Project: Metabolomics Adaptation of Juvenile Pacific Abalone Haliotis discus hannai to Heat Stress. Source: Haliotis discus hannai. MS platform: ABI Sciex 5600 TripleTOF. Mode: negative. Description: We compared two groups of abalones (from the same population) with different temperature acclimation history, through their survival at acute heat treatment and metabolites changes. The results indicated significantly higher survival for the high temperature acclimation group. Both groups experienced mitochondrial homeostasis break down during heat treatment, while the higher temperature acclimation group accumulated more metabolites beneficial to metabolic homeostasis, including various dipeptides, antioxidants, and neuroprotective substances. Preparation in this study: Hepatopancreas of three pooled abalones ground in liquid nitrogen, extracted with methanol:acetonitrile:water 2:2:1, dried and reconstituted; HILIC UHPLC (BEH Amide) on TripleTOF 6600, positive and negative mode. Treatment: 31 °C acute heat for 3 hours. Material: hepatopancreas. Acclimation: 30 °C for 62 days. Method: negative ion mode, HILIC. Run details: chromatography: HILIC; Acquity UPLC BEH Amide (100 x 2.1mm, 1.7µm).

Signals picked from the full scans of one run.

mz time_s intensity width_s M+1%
302.070 339 8.5e3 5 -
175.033 339 4.9e3 4 -
327.059 339 3.9e3 6 -
737.352 339 3.6e3 3 31
341.030 339 2.7e3 3 -
387.083 339 2.7e3 6 -
597.419 339 1.9e3 8 36
182.022 340 3.0e3 5 -
456.152 340 2.6e3 5 23
486.182 340 1.9e3 5 -
484.328 341 7.7e3 3 31
308.046 341 6.4e3 4 10
778.378 341 4.2e3 3 -
239.088 341 3.9e3 3 -
263.138 341 3.0e3 6 -
406.166 341 1.6e3 4 -
550.256 341 1.3e4 4 23
259.142 341 1.0e4 4 14
695.358 341 3.1e3 5 -
177.048 341 2.8e3 9 10
139.032 341 2.0e3 9 -
390.057 341 1.7e3 6 -
227.078 342 1.5e4 4 -
74.028 342 1.3e4 5 -
287.077 342 4.8e3 5 -
173.090 342 2.6e3 2 -
581.078 343 1.3e4 3 -
311.070 343 1.1e4 3 -
603.063 343 1.0e4 3 -
647.027 343 4.9e3 3 -
334.001 343 4.3e3 3 -
470.310 343 3.8e3 5 -
209.066 343 3.4e3 3 -
394.024 343 3.1e3 3 -
299.038 343 2.6e3 4 -
327.993 343 2.5e3 3 -
115.009 343 2.4e3 3 -
128.042 343 1.5e3 5 -
232.105 343 1.4e3 6 -
289.071 344 3.8e3 9 -
